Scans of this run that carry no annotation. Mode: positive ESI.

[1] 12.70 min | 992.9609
381.3831	6
383.3981	3
647.6376	89
929.8994	10
947.9054	100
992.9504	4

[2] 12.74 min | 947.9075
364.3556	2
381.3811	7
383.3997	6
645.6217	2
647.6403	85
929.8991	13
947.9053	100

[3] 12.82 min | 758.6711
74.0987	84
102.1300	23
281.0524	35
384.3218	23
384.3419	32
386.3522	47
401.3482	45
403.3755	24
430.0912	19
503.1080	30
504.1051	27
663.5817	31
665.5941	48
667.6108	100
667.6371	29
681.6082	43
685.6319	45
695.6067	32
695.6427	93
699.6157	28
701.6255	18
758.6602	31

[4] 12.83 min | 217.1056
55.0566	13
74.0991	5
111.0438	18
217.1018	100

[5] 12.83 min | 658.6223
105.0707	20
131.0878	7
358.3130	65
359.3059	20
375.3372	29
376.3445	30
384.3247	18
385.3280	22
386.3422	51
401.3518	17
402.3483	15
402.3597	3
403.3658	17
403.3960	5
640.5674	29
640.5895	52
640.6191	13
641.5927	100
641.6398	4
658.6281	20

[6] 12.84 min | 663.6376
100.1124	6
364.3509	5
364.3663	6
381.3823	49
383.4004	3
439.2085	8
495.2638	11
551.3127	4
645.6251	100
646.6174	6

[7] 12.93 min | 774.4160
74.0983	37
133.0643	3
355.3029	3
384.3219	24
401.3473	23
412.3597	3
665.5931	100
667.6063	11
667.6338	4
679.5898	3
683.6050	29
685.6241	8
693.5960	3
693.6234	6
693.6434	11
697.6410	4
701.6113	75
706.6017	4
711.6387	10
715.6432	4
729.6444	9
774.4136	13

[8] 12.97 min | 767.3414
195.0379	2
395.1582	6
395.1782	18
578.5092	2
707.5837	33
707.6119	50
707.6598	2
708.6110	3
767.3391	100

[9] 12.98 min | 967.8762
355.2975	2
384.3235	24
386.3439	2
401.3505	27
665.5932	100
667.6118	12
683.6041	14
949.8687	17
967.8734	90

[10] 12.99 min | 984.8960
384.3260	19
401.3518	25
402.3560	3
665.5967	91
666.5950	23
667.6129	9
683.6023	13
684.6094	3
949.8724	15
966.8556	3
967.8754	100

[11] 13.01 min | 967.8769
384.3253	24
401.3516	27
665.5942	100
667.5997	9
683.6050	14
949.8629	20
967.8742	89

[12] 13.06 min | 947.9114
364.3597	3
381.3839	10
645.6282	64
647.6415	9
663.6362	14
929.8992	13
947.9058	100

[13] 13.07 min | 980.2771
73.0502	1
147.0666	2
207.0335	1
221.0838	7
267.0018	2
281.0526	20
295.1081	3
341.0001	1
341.0192	7
355.0706	17
369.1133	4
415.0229	1
415.0408	3
415.0600	1
429.0865	18
489.0560	1
503.1080	17
503.1373	1
963.2293	2
980.2734	100

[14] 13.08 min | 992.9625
381.3813	6
645.6298	66
645.6879	3
647.6023	3
647.6480	8
663.6057	2
663.6177	2
663.6391	17
705.5715	11
929.8757	5
929.9039	9
947.9149	100
948.9221	10
989.8142	19
989.8582	97
989.9236	11
989.9532	3
990.8662	6

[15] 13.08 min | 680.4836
100.1111	9
379.3674	6
381.3742	13
381.4017	24
439.1968	26
495.2602	41
495.2813	22
495.3029	7
551.3164	40
551.3416	11
551.5078	11
607.3892	49
621.6310	8
645.6146	99
645.6415	62
662.6176	8
662.6535	59
663.4249	20
663.4492	94
663.6196	12
663.6437	20
680.4752	100

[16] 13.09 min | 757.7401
105.0732	13
147.0632	10
207.0292	21
221.0854	17
281.0515	38
326.9568	13
341.0221	38
355.0650	10
384.3191	11
386.3462	62
387.3441	39
401.3379	12
403.3660	18
404.3673	16
404.3869	9
414.3742	92
415.3752	49
431.3831	17
431.4100	21
697.6610	33
698.6426	44
698.6715	100

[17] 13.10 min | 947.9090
364.3541	2
381.3853	11
645.6273	72
647.6403	5
663.6362	15
929.8966	12
947.9065	100

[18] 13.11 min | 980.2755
73.0479	1
147.0656	2
207.0324	3
221.0848	9
266.9991	2
281.0505	19
295.1043	4
326.9654	1
341.0176	11
355.0692	18
369.1204	2
400.9884	2
415.0369	4
429.0874	24
489.0508	1
503.1028	22
725.1484	1
963.2400	2
963.9250	1
980.2718	100

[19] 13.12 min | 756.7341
105.0702	5
384.3231	4
386.3386	48
401.3502	5
403.3661	22
414.3736	48
431.3956	12
431.4146	5
639.5687	6
639.5896	9
647.6338	5
657.5786	4
657.6063	4
665.6152	5
667.6148	6
683.6192	4
683.6415	6
683.6698	8
685.6384	4
693.6182	6
697.6558	99
756.7277	100

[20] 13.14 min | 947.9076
381.3816	14
386.3485	3
414.3692	3
645.6255	71
647.6342	7
663.6398	17
929.8907	9
929.9272	5
929.9550	3
947.9131	100

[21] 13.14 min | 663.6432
89.0564	4
190.1111	4
381.3847	58
645.6255	100

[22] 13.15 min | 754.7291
74.0982	12
364.3627	14
381.3606	10
381.3833	22
645.5879	4
645.6324	100
645.6959	5
663.6406	40
673.6733	4
681.6489	100
682.6591	16
754.7303	17

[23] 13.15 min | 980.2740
73.0478	1
147.0660	2
207.0310	3
221.0832	7
266.9994	1
280.1920	1
281.0493	17
295.1050	2
326.9668	2
341.0173	9
355.0701	17
369.1306	1
395.1703	1
400.9838	1
415.0412	4
429.0893	20
475.0080	1
503.1080	15
651.1358	1
963.2739	4
963.6888	1
980.2777	100

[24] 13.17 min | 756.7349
74.0981	4
105.0704	4
358.3128	8
375.3401	3
381.3884	3
386.3406	32
401.3566	3
403.3654	17
414.3707	41
431.3939	9
639.5639	7
639.5891	8
645.6411	5
647.6443	11
657.5792	8
657.6163	4
661.6044	3
665.6207	8
667.6055	4
682.6831	4
683.6514	19
697.6542	100

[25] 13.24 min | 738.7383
74.0983	15
100.1118	13
102.1327	13
364.3504	11
366.3672	11
381.3816	30
549.4879	23
549.5211	13
621.6073	14
643.6208	14
647.5818	11
647.6119	18
647.6371	83
647.6536	50
661.6321	22
665.6420	76
665.6661	100
675.6759	55
679.6734	33
679.7102	7
693.6632	22
693.7121	15

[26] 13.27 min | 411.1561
45.0357	3
80.0519	9
80.9488	25
97.0635	7
133.0708	23
148.0821	9
353.1414	93
411.1522	100

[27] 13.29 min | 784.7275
100.1126	12
102.1286	5
122.0946	8
355.3030	4
384.3209	21
386.3301	4
386.3481	16
395.1860	3
401.3509	12
403.3597	9
403.3714	9
522.5231	3
667.6125	100
683.6370	3
685.6155	40
685.6558	6
724.5954	31
784.7313	8

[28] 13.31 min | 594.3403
60.0843	24
71.0847	2
89.0597	5
133.0912	6
594.3490	100

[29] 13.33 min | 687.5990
105.0698	9
106.0742	3
369.2936	2
384.3290	6
385.3291	14
386.3392	45
387.3442	79
388.3462	13
401.3474	4
402.3505	7
403.3688	21
404.3701	25
405.3728	8
431.0883	3
433.0866	3
642.5896	8
651.5867	4
667.4878	2
669.6151	88
670.6293	100

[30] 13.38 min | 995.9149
384.3255	13
401.3529	14
414.3734	10
431.3965	12
665.5955	8
667.5911	2
683.6224	5
693.6137	8
695.6425	100
950.9160	4
977.8958	27
977.9407	4
995.9058	67

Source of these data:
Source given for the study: unidentified soil organisms
Mass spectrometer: TripleTOF 5600
Method: positive mode, TripleTOF 5600
Material: soil
Study: Nitrogen deposition soil samples
